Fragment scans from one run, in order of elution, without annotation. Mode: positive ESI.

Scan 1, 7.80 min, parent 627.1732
m/z, intensidade
272.1785, 159
285.0399, 123
341.2058, 118
371.8586, 105
375.1779, 129
385.0642, 127
414.2664, 112
476.1762, 103
500.5569, 103
512.0699, 107
521.1407, 219
535.1570, 129
542.0052, 174
547.5991, 116
557.1556, 206
566.0970, 114
569.1838, 136
579.1312, 129
580.1422, 103
593.8162, 120
598.1611, 174
612.2154, 125
614.1880, 179
616.1801, 1000
617.1808, 482
619.6562, 189
624.0345, 432
625.0397, 142

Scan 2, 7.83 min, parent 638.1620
m/z, intensidade
344.8696, 141
402.1716, 129
417.9158, 124
492.8084, 122
499.1419, 152
500.1873, 159
538.0248, 134
540.9967, 175
550.9667, 150
557.1581, 164
573.1600, 120
573.8510, 154
580.5976, 168
592.0763, 124
616.1762, 689
617.1764, 221
618.1774, 212
620.1442, 159
621.0961, 124
628.6586, 127
633.1117, 127
634.1487, 127
635.1526, 560
635.3922, 129
635.6496, 1000
636.1468, 733
636.6553, 157
638.1550, 177

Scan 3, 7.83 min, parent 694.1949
m/z, intensidade
115.9624, 64
212.0930, 66
312.1560, 95
318.0982, 65
403.2401, 71
497.1564, 81
499.7245, 64
555.1653, 65
557.1613, 234
557.2582, 80
558.1685, 146
592.1049, 66
596.1316, 80
612.0282, 69
614.1851, 160
616.1735, 1000
616.2632, 111
617.1748, 360
623.0380, 100
634.1865, 86
635.6330, 69
647.8333, 66
650.1327, 81
652.1435, 69
658.1518, 71
674.1260, 65
678.1520, 89
684.1199, 86

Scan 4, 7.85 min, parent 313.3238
m/z, intensidade
139.1105, 76
142.1610, 204
144.0811, 76
145.0982, 95
158.9313, 84
172.1740, 225
172.9358, 110
179.1035, 84
196.9205, 82
201.0642, 121
201.1884, 117
203.1352, 104
222.9226, 106
224.9198, 132
230.9027, 128
240.8851, 97
244.0957, 102
255.1250, 115
260.9336, 132
262.0696, 117
265.1165, 117
277.2125, 87
291.1199, 102
295.1953, 82
306.9493, 86
311.1652, 82
311.2305, 95
313.3198, 1000

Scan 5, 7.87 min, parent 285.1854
m/z, intensidade
128.0604, 66
148.9980, 69
156.9678, 72
159.0216, 66
175.9242, 79
186.0545, 87
194.0073, 62
195.1038, 77
210.8976, 91
216.1758, 90
218.0056, 92
218.9292, 107
221.0900, 66
239.1830, 98
240.1535, 65
241.2496, 74
252.9300, 62
257.2273, 66
258.9281, 77
259.9218, 69
266.2648, 75
273.1709, 92
278.9707, 98
281.0655, 62
282.9437, 74
283.2049, 66
283.2585, 66
285.1820, 1000

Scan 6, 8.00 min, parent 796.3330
m/z, intensidade
172.0758, 92
220.8889, 99
269.0814, 98
381.1921, 79
462.4620, 142
503.9108, 134
507.1907, 79
550.8733, 92
558.1579, 125
589.6044, 79
593.4912, 123
598.0136, 109
614.1786, 203
615.1854, 105
616.1768, 1000
617.1794, 549
618.1818, 158
634.0435, 92
635.7384, 98
641.1240, 96
643.1311, 87
644.0197, 90
685.6721, 136
704.0856, 79
705.9667, 79
750.9467, 107
753.9219, 81
775.7109, 98

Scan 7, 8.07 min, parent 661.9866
m/z, intensidade
115.9582, 115
288.9170, 129
318.1444, 149
320.3989, 115
331.2582, 133
345.2171, 120
400.9791, 154
437.2001, 179
554.8226, 156
554.9351, 117
557.1609, 248
558.1577, 324
559.1643, 122
560.1795, 267
603.1835, 140
605.7424, 159
606.2814, 138
616.1857, 113
617.1778, 1000
618.1797, 775
619.1670, 200
619.1983, 207
621.1823, 198
638.1694, 115
639.1602, 115
654.9138, 168
658.1927, 124
659.9789, 494

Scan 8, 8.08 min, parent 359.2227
m/z, intensidade
150.1298, 60
152.0550, 82
160.9624, 60
161.0533, 62
195.0955, 74
197.1245, 67
205.0144, 60
217.1367, 68
219.0441, 69
220.9037, 57
229.2092, 69
235.9836, 88
249.0677, 73
256.9178, 59
290.0106, 85
294.9628, 59
295.2670, 69
297.1406, 68
313.2082, 66
319.1106, 77
320.0712, 76
326.0591, 60
329.0703, 72
330.0711, 59
337.0624, 117
346.0681, 69
357.2001, 108
359.2181, 1000

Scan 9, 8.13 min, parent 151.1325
m/z, intensidade
120.0806, 132
134.0957, 182
135.1044, 1000
136.1069, 89
148.1078, 27
151.1294, 118

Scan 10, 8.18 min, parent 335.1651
m/z, intensidade
95.0842, 123
143.0820, 117
149.0564, 123
150.1274, 137
154.9994, 127
157.0976, 123
171.1205, 121
173.0929, 117
173.1191, 139
194.1655, 105
199.1443, 135
201.1631, 127
202.1664, 131
207.1458, 123
229.0437, 163
233.1521, 131
239.1063, 139
250.0959, 109
271.2095, 145
280.9489, 113
290.2108, 111
295.1949, 109
301.1163, 111
312.9126, 113
314.0648, 113
316.0536, 125
333.2041, 107
335.1613, 1000

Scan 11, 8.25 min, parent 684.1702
m/z, intensidade
158.9642, 82
335.2364, 96
350.8978, 80
365.2414, 80
429.1213, 86
445.1276, 86
460.8286, 93
498.1497, 126
507.1281, 80
521.1359, 312
522.1463, 83
539.1492, 123
580.1566, 82
612.1901, 117
617.1891, 86
622.0275, 142
622.7886, 83
638.1515, 162
639.1658, 80
641.1744, 80
644.0190, 163
644.6310, 104
646.1599, 157
654.1791, 104
655.1815, 96
656.1667, 1000
657.1733, 545
658.1563, 170

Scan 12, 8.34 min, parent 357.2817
m/z, intensidade
107.0847, 752
110.9745, 624
119.0843, 391
121.0995, 692
123.1139, 474
133.0975, 376
139.0449, 459
140.9145, 346
149.0977, 549
150.1372, 361
163.1464, 428
187.1555, 459
202.8886, 421
216.1789, 384
221.1671, 436
227.0511, 459
227.9336, 526
257.2275, 421
290.9062, 436
316.9494, 391
318.9196, 421
336.0751, 421
337.2545, 368
346.1127, 436
349.0176, 707
355.1864, 646
355.2815, 511
357.2779, 1000

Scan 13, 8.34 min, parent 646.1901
m/z, intensidade
202.9992, 42
331.2149, 45
337.1039, 93
338.1213, 63
359.0381, 42
435.1657, 41
438.3891, 41
455.3638, 45
455.7885, 51
478.0543, 44
526.4639, 47
538.1862, 44
545.1472, 47
546.5055, 51
555.1451, 54
564.6776, 40
581.1447, 45
581.9222, 67
597.0020, 47
599.3383, 52
603.1677, 53
621.9498, 43
631.1582, 62
633.1871, 48
634.7656, 45
637.7927, 45
644.0090, 1000
646.1858, 128

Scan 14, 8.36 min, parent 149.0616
m/z, intensidade
105.0325, 137
106.0061, 23
106.0653, 25
107.0351, 23
107.0715, 40
115.0546, 26
117.0708, 23
120.0808, 123
121.0867, 38
122.0959, 47
124.0150, 49
132.0664, 21
134.0965, 392
135.1041, 1000
136.1082, 113
137.1133, 22
149.0596, 244

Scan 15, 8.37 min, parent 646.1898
m/z, intensidade
105.0396, 31
132.9874, 31
149.0595, 78
185.1329, 52
198.9534, 30
233.0701, 30
273.8524, 30
282.0843, 39
315.1196, 31
327.1420, 31
329.2089, 161
331.2403, 32
334.0987, 68
336.1627, 31
337.1046, 1000
371.0916, 33
483.0540, 32
488.7217, 36
495.1264, 38
542.1317, 36
544.1523, 31
556.1453, 33
600.3669, 31
603.1714, 47
631.1510, 59
632.1726, 57
644.0077, 230
646.1840, 74

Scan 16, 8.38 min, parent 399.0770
m/z, intensidade
105.0364, 205
113.9780, 141
149.0602, 608
150.0616, 132
160.9910, 490
177.1752, 122
178.9625, 117
178.9985, 272
184.8838, 122
197.0137, 524
198.0085, 117
208.9485, 124
215.0222, 208
223.0314, 117
248.9391, 120
287.0259, 153
319.9219, 141
326.9800, 136
334.0970, 124
336.9111, 147
337.1025, 155
357.9943, 136
366.9932, 143
367.9952, 250
371.0698, 143
378.0029, 149
380.2487, 128
399.0760, 1000

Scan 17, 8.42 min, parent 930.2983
m/z, intensidade
173.1165, 102
197.0100, 135
226.9522, 100
310.2361, 118
313.8991, 109
337.0536, 103
460.9270, 94
477.8933, 86
528.5482, 94
615.9637, 111
616.1746, 1000
617.1769, 478
617.3030, 92
618.1838, 145
622.0284, 92
627.7653, 105
630.9556, 109
631.8707, 124
634.1931, 133
659.1906, 88
672.0198, 135
675.1447, 86
706.0887, 92
712.9270, 88
811.8405, 109
868.0045, 94
900.2120, 96
904.4684, 92

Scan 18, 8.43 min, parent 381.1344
m/z, intensidade
95.0881, 78
149.0605, 105
159.1221, 69
168.0712, 71
190.1076, 79
191.0638, 64
198.1513, 76
230.9542, 63
247.9277, 92
252.1426, 63
291.2694, 72
313.2003, 80
321.9754, 62
323.0173, 82
331.2076, 79
335.6775, 83
337.1266, 67
338.6630, 70
341.0231, 89
341.2279, 70
343.2233, 83
345.6907, 63
346.2684, 74
347.0352, 70
365.3137, 72
367.2333, 65
379.1899, 74
381.1291, 1000

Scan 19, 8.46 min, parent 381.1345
m/z, intensidade
125.1449, 124
149.0588, 133
158.9664, 111
177.1354, 172
178.9970, 100
186.9297, 111
215.0946, 98
216.9843, 98
254.1914, 130
267.2108, 100
275.9542, 126
283.1179, 113
295.1956, 120
320.6516, 122
323.1871, 120
332.2260, 120
337.0717, 113
341.2150, 152
346.2829, 122
360.0077, 122
361.0204, 152
363.2359, 107
364.2949, 189
365.2756, 109
365.3222, 204
369.0126, 133
378.1984, 109
381.1289, 1000

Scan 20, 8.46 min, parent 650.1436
m/z, intensidade
164.1112, 57
222.9940, 53
298.9146, 55
319.9502, 78
337.1052, 1000
338.1093, 200
429.9709, 72
493.2327, 78
532.1167, 50
534.1124, 67
543.0400, 66
555.1413, 69
556.1527, 50
561.1031, 54
569.1373, 71
572.1552, 52
589.1290, 51
592.1588, 65
600.1781, 77
612.1760, 55
614.3347, 65
615.1722, 52
616.1841, 56
644.6815, 52
647.0384, 61
647.1929, 66
647.2915, 92
648.1464, 65

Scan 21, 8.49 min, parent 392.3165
m/z, intensidade
91.0525, 649
157.0852, 701
163.1489, 766
197.2026, 857
207.9716, 792
242.0759, 675
249.2594, 805
249.9386, 805
251.1987, 883
263.9255, 935
274.9106, 740
308.0558, 740
313.9558, 714
317.9993, 792
330.9940, 675
342.8032, 753
345.7388, 701
348.9992, 883
349.9926, 663
353.9604, 766
358.0053, 753
361.3382, 831
367.0999, 688
367.2486, 857
368.9325, 675
371.2449, 1000
390.1210, 701

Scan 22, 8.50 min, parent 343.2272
m/z, intensidade
112.9221, 58
136.9269, 117
163.0067, 84
163.0702, 67
172.9490, 93
183.0672, 70
208.8968, 58
209.1097, 87
213.0158, 67
222.9406, 91
225.1689, 63
235.9257, 67
249.1841, 76
265.1394, 94
265.1880, 57
267.0906, 67
269.1827, 60
282.9708, 111
297.9648, 109
300.1640, 66
301.1647, 67
301.9423, 60
302.9322, 60
303.0014, 58
321.0264, 70
341.2069, 180
341.2619, 70
343.2251, 1000

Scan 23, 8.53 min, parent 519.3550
m/z, intensidade
143.0130, 81
193.0330, 70
226.1255, 85
230.8877, 77
280.1023, 140
296.9865, 72
329.9738, 57
351.9687, 77
352.8018, 85
354.8945, 80
360.9109, 78
363.1754, 61
368.2142, 83
369.0739, 72
381.2195, 89
384.2603, 57
395.0833, 91
402.9784, 72
405.7878, 72
406.9392, 70
425.1646, 53
439.2730, 81
471.1305, 62
481.3889, 70
496.8994, 99
502.1925, 59
517.3708, 83
519.3505, 1000

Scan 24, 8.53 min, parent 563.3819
m/z, intensidade
107.9699, 84
120.0440, 112
136.0712, 95
177.1619, 97
197.0072, 86
212.8851, 107
214.9255, 84
283.0712, 103
306.0262, 110
310.3129, 84
311.1286, 93
337.1047, 91
353.9391, 86
360.9525, 107
361.3459, 95
393.8974, 99
401.1069, 114
440.0032, 95
457.3748, 168
462.2397, 112
480.9349, 122
486.8493, 120
500.4547, 122
500.9757, 93
504.0316, 105
522.4487, 107
531.1227, 103
563.3757, 1000

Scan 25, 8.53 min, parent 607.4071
m/z, intensidade
168.0997, 125
237.1040, 122
253.8838, 134
290.0854, 122
314.0931, 117
319.1393, 178
336.1262, 114
337.1011, 152
337.9640, 128
340.2398, 157
379.1512, 120
392.0353, 134
434.2363, 146
476.2502, 105
488.8713, 201
501.8492, 140
505.0688, 201
513.7648, 134
527.0349, 146
538.0109, 152
553.3239, 105
559.1628, 149
564.1624, 178
579.5770, 120
585.0084, 166
595.9230, 120
597.6392, 128
607.3983, 1000

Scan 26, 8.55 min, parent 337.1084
m/z, intensidade
105.0673, 82
146.0780, 104
153.1245, 101
159.1171, 106
168.1100, 94
195.0762, 101
197.0184, 72
197.1385, 84
200.1482, 79
202.9906, 87
206.1331, 95
207.1802, 74
211.0972, 77
218.9588, 74
223.1635, 126
238.2208, 75
240.2401, 109
250.9401, 97
264.2716, 106
269.0619, 89
317.2116, 92
318.1871, 119
319.2298, 95
321.2470, 84
321.9790, 122
331.2040, 80
335.2131, 85
337.1059, 1000

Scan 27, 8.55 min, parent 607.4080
m/z, intensidade
127.9997, 142
183.0267, 144
233.1521, 128
261.1266, 161
269.1141, 125
270.9782, 180
326.9655, 150
340.8127, 142
353.0148, 144
375.1780, 139
376.0458, 144
412.1628, 131
413.9263, 120
453.7514, 161
456.9322, 139
460.1625, 117
496.4868, 172
498.4532, 161
528.1181, 172
529.6788, 142
534.9995, 144
535.8434, 131
546.2449, 120
565.0087, 169
586.9642, 199
588.7882, 191
589.0732, 120
607.3992, 1000

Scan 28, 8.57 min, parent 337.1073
m/z, intensidade
123.0852, 119
130.0636, 134
131.0915, 169
157.0153, 93
163.1438, 112
176.9368, 117
213.8793, 80
216.8495, 76
223.9580, 95
229.1491, 86
233.1460, 82
252.8827, 99
254.1946, 104
265.9014, 95
273.1809, 76
273.2138, 126
277.2086, 119
302.2224, 80
303.2265, 87
305.2120, 78
313.2048, 84
317.2190, 99
331.2217, 86
334.0932, 82
335.1526, 82
335.2267, 154
335.3057, 76
337.1063, 1000

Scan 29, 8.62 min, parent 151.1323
m/z, intensidade
107.0721, 31
107.0886, 21
120.0799, 101
122.0965, 24
134.0961, 348
135.1044, 1000
136.1074, 134
151.1300, 142

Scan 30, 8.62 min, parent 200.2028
m/z, intensidade
89.9412, 73
101.9495, 96
115.9389, 85
115.9624, 76
117.9360, 72
128.9507, 132
130.1226, 70
130.9569, 74
132.9621, 70
140.9569, 76
141.9582, 61
142.9749, 84
147.9989, 76
151.0041, 61
155.9746, 81
156.9729, 77
158.9628, 170
159.9491, 155
165.0814, 96
169.0893, 77
170.9629, 65
177.0294, 104
179.0103, 80
181.9862, 93
182.9324, 61
186.0872, 104
187.0957, 93
200.2001, 1000

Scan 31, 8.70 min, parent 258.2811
m/z, intensidade
121.0688, 76
128.0221, 84
135.1187, 40
144.0788, 91
158.0444, 63
162.9176, 88
185.9623, 96
192.0305, 91
196.9569, 86
204.0951, 94
204.9432, 70
205.0401, 57
216.9373, 86
220.8357, 63
232.9242, 68
234.9392, 57
237.1284, 54
240.2696, 106
241.1972, 47
241.2713, 67
247.0867, 83
254.9757, 80
256.2994, 76
258.2787, 1000

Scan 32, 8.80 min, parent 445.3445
m/z, intensidade
121.0995, 121
148.9933, 96
183.9028, 144
215.9098, 88
251.1165, 83
273.8392, 73
300.2122, 83
301.8904, 100
306.8693, 77
312.8844, 98
318.0061, 150
327.2283, 106
327.3543, 150
330.9324, 109
360.1702, 123
385.2127, 102
395.6530, 121
397.4126, 113
403.0782, 102
405.0104, 96
423.1931, 134
424.1962, 75
427.0091, 121
427.3135, 71
429.3605, 96
437.8434, 90
443.3450, 75
445.3424, 1000

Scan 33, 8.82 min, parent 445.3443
m/z, intensidade
99.9878, 90
161.0737, 99
168.9419, 119
172.1151, 149
173.1008, 129
207.1716, 101
261.9151, 90
264.8413, 95
272.9409, 136
294.9869, 121
313.1908, 108
317.1514, 110
337.0605, 110
341.8900, 95
359.1625, 95
378.9265, 97
385.0058, 97
389.1719, 91
394.6601, 106
404.0417, 82
404.1443, 103
419.3901, 140
420.0547, 86
422.9393, 88
426.0268, 108
432.0535, 116
435.0412, 90
445.3387, 1000

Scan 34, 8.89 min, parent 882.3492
m/z, intensidade
181.0720, 143
226.0717, 122
262.9211, 119
263.1212, 148
284.9528, 95
340.1371, 98
366.8675, 95
490.8051, 117
494.9318, 160
503.8174, 146
597.1481, 136
615.1789, 134
616.1758, 1000
617.1815, 356
617.9660, 122
618.0056, 98
618.1794, 174
644.0173, 122
656.2188, 105
671.2670, 153
677.8055, 126
780.8304, 134
793.8472, 124
810.4409, 115
814.3832, 167
851.7348, 115
868.0283, 112
882.3572, 250

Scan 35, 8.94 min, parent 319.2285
m/z, intensidade
118.0680, 125
120.0813, 1000
121.0862, 123
149.0540, 107
164.1062, 113
166.0855, 340
174.9254, 152
175.1097, 111
183.0968, 107
186.9244, 133
189.1266, 121
192.1906, 131
202.8943, 107
207.0657, 125
207.1430, 121
210.1095, 109
213.1639, 121
239.0663, 162
243.1547, 115
244.7648, 127
252.9112, 121
271.2011, 131
274.2137, 121
277.2253, 133
299.1971, 174
316.0926, 123
317.2112, 180
319.2257, 182

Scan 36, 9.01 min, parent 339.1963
m/z, intensidade
109.0625, 197
135.0772, 186
163.0296, 180
167.1464, 125
202.9596, 194
213.1408, 110
220.0470, 104
239.0971, 145
247.1213, 174
252.8607, 122
255.1062, 154
255.1380, 136
272.9279, 174
274.9734, 87
275.2342, 130
293.1475, 142
293.1850, 125
295.1848, 125
296.1058, 200
301.1371, 125
301.2235, 159
311.1269, 99
326.8650, 220
331.2042, 133
337.1059, 270
337.1771, 214
337.2385, 177
339.1927, 1000

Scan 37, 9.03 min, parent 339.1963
m/z, intensidade
185.0788, 374
200.9826, 452
211.1638, 470
217.9559, 574
225.9221, 383
230.9453, 470
236.0787, 426
243.1486, 444
254.2456, 557
256.2168, 505
258.7972, 418
264.2718, 670
265.1328, 478
277.2188, 400
289.9500, 548
293.1817, 505
295.1922, 548
297.1478, 478
304.2951, 418
317.0736, 557
319.2292, 444
321.2501, 739
321.9614, 557
322.2722, 461
323.2017, 383
337.1047, 913
337.1817, 478
337.2334, 1000

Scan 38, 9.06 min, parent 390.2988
m/z, intensidade
100.9693, 579
136.9316, 250
142.9845, 343
149.0204, 377
177.0202, 279
183.9541, 392
198.9450, 309
217.1163, 309
218.8706, 289
251.0694, 328
269.1142, 255
269.2462, 304
281.7902, 240
295.9653, 279
299.9951, 363
311.1770, 245
311.9523, 265
318.9865, 255
325.1365, 270
328.9984, 319
331.0717, 333
338.0628, 363
340.0049, 368
361.2929, 270
370.1223, 270
371.2616, 304
374.9430, 343
390.2968, 1000

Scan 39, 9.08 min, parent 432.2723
m/z, intensidade
149.0564, 198
177.1142, 164
183.1101, 164
205.0686, 133
208.0662, 113
223.9222, 123
248.9704, 111
251.1576, 113
257.8789, 116
271.8372, 125
324.1503, 106
332.2115, 161
351.2036, 133
353.1195, 118
364.1012, 125
387.1525, 125
390.4252, 161
397.0555, 140
398.4486, 183
405.1692, 193
410.7982, 123
411.8597, 137
423.1642, 111
424.1761, 120
428.1718, 123
429.1625, 120
430.7224, 161
432.2666, 1000

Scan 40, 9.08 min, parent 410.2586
m/z, intensidade
91.0563, 772
97.1014, 914
109.0998, 743
135.0031, 1000
177.1115, 657
196.9737, 629
214.1180, 700
220.9747, 943
221.1345, 629
254.9662, 686
266.1675, 657
307.9719, 671
317.2009, 843
322.2111, 629
329.1463, 786
329.1860, 829
334.9267, 815
359.1662, 757
359.2416, 815
365.6827, 958
366.9816, 943
369.2459, 729
373.0608, 671
381.2427, 671
387.1564, 686
393.1274, 743
405.3268, 629
407.1800, 657

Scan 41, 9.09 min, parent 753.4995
m/z, intensidade
135.0022, 188
227.1740, 117
357.1399, 211
373.2991, 103
411.0282, 94
443.8646, 114
446.4301, 144
466.7431, 110
488.7611, 119
522.0482, 105
528.9461, 112
541.0060, 99
574.1420, 108
574.9720, 96
581.1013, 96
602.0062, 108
602.2113, 96
616.8184, 94
631.8956, 128
644.0126, 152
675.1134, 119
686.1360, 96
688.5048, 132
692.1278, 105
692.7935, 99
696.0450, 126
696.5859, 96
753.4952, 1000

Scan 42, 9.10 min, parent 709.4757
m/z, intensidade
130.0659, 66
184.0741, 99
237.8738, 98
307.1866, 69
311.1373, 69
323.0977, 69
344.2192, 75
359.2191, 84
372.0084, 83
377.8893, 78
467.8747, 84
522.0483, 74
524.9763, 77
539.9883, 72
553.3285, 74
556.6432, 71
561.4852, 77
587.0076, 84
598.0819, 84
598.1696, 66
601.1179, 66
609.2401, 66
625.1053, 75
638.2953, 83
644.0128, 80
671.1223, 89
684.7450, 93
709.4656, 1000

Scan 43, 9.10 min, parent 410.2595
m/z, intensidade
175.0939, 110
184.0756, 186
185.0787, 115
202.8943, 122
203.1523, 129
243.0677, 149
260.0985, 143
311.1864, 129
313.1379, 117
330.0605, 126
330.9541, 117
343.2287, 126
363.0805, 163
365.1958, 163
366.9359, 138
367.0884, 202
369.1695, 159
371.1414, 124
375.0816, 126
377.0345, 138
387.1526, 113
387.2701, 115
390.1893, 113
405.0384, 147
405.1666, 117
407.7425, 147
408.1846, 126
410.2536, 1000

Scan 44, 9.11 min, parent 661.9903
m/z, intensidade
299.8364, 197
301.1681, 213
307.0855, 225
341.2034, 266
342.2274, 225
343.2209, 558
344.2280, 676
357.2077, 217
359.2165, 336
414.8662, 238
437.4937, 209
449.2562, 209
450.2565, 225
534.8948, 197
544.9062, 275
558.1724, 205
601.0452, 229
605.0327, 201
616.1821, 221
617.1787, 381
619.2035, 258
623.0073, 238
627.0972, 213
638.2010, 209
640.9941, 291
659.9820, 1000
660.1755, 238
661.9896, 238

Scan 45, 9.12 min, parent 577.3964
m/z, intensidade
155.1059, 37
191.0665, 36
240.9562, 56
296.0611, 29
313.8885, 42
320.1034, 43
329.2222, 32
329.2474, 55
331.2204, 49
334.9082, 43
343.2345, 33
355.1532, 45
372.9801, 34
380.0896, 42
395.9817, 34
401.1467, 32
402.9544, 53
445.2536, 33
465.7849, 51
479.0817, 46
486.2943, 43
503.0402, 35
503.0714, 56
529.5140, 42
569.7491, 56
574.3234, 52
575.3350, 39
577.3907, 1000

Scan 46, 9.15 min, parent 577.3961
m/z, intensidade
215.0596, 49
254.1407, 80
315.1237, 49
323.9568, 49
341.0294, 80
342.1918, 85
349.9702, 71
351.0545, 56
351.1664, 70
407.9916, 83
413.2220, 69
437.9683, 76
442.1347, 63
444.2337, 48
478.3280, 57
485.8266, 64
488.1498, 48
500.5169, 60
507.5226, 60
512.0070, 49
513.4670, 49
518.3399, 79
525.2453, 54
526.8292, 83
529.0469, 67
535.3552, 52
549.8696, 64
577.3912, 1000

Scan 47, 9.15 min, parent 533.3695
m/z, intensidade
143.8830, 66
145.0983, 53
194.9317, 38
223.9877, 47
229.1551, 50
245.1385, 49
325.1795, 49
329.1138, 47
346.2497, 48
353.1981, 42
361.1786, 47
373.1531, 48
381.7753, 46
389.2635, 57
398.9693, 52
408.8564, 64
416.0872, 46
432.0281, 43
441.7331, 51
453.1411, 53
457.3364, 44
467.9005, 41
476.0330, 66
485.0987, 48
498.0533, 53
508.2316, 39
530.2836, 40
533.3638, 1000

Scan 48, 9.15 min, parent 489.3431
m/z, intensidade
105.0329, 52
120.9616, 40
145.0168, 45
184.9541, 45
194.1378, 52
213.1987, 38
247.9384, 38
283.1883, 47
288.9103, 37
300.0467, 45
325.2046, 46
339.2640, 41
347.2354, 45
351.8793, 49
383.8897, 41
417.3669, 48
423.1685, 39
429.9339, 52
432.2603, 38
445.0101, 37
446.2074, 45
451.1606, 41
469.1928, 41
472.2153, 58
472.6738, 42
485.2214, 41
487.3016, 45
489.3385, 1000

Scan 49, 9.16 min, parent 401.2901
m/z, intensidade
136.9199, 414
149.0637, 433
233.1552, 376
248.9296, 471
265.0745, 350
293.1746, 363
299.0719, 338
309.9449, 357
315.8979, 433
327.1491, 503
330.1689, 452
341.2105, 1000
342.2102, 395
345.1951, 471
347.1835, 408
348.9918, 389
349.9888, 338
360.8995, 414
363.1260, 325
377.0035, 459
377.8851, 344
378.0057, 465
378.9962, 440
379.9926, 440
380.0624, 369
381.2933, 331
386.9956, 459
392.1101, 389

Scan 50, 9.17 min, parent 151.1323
m/z, intensidade
109.0894, 22
118.0723, 23
120.0784, 136
123.0985, 22
129.8322, 21
132.0046, 45
134.0966, 375
135.1040, 1000
136.1066, 202
137.1127, 20
148.1127, 30
151.1310, 262

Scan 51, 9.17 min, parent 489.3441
m/z, intensidade
173.0772, 107
222.1479, 91
235.1346, 83
299.8882, 119
310.9759, 87
319.0681, 78
333.9005, 103
346.9426, 84
353.9428, 83
355.1495, 91
365.0247, 78
368.0309, 83
373.0032, 81
379.0931, 97
380.9398, 78
394.3201, 100
394.6759, 87
410.1613, 79
422.9516, 138
423.2873, 91
424.2910, 83
427.6756, 114
460.5426, 103
471.3595, 94
472.4662, 103
473.3015, 89
478.1414, 102
489.3373, 1000

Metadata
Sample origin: Streptococcus sp. C150
Acquired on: maXis
Sample: material: biofilm extract
Study: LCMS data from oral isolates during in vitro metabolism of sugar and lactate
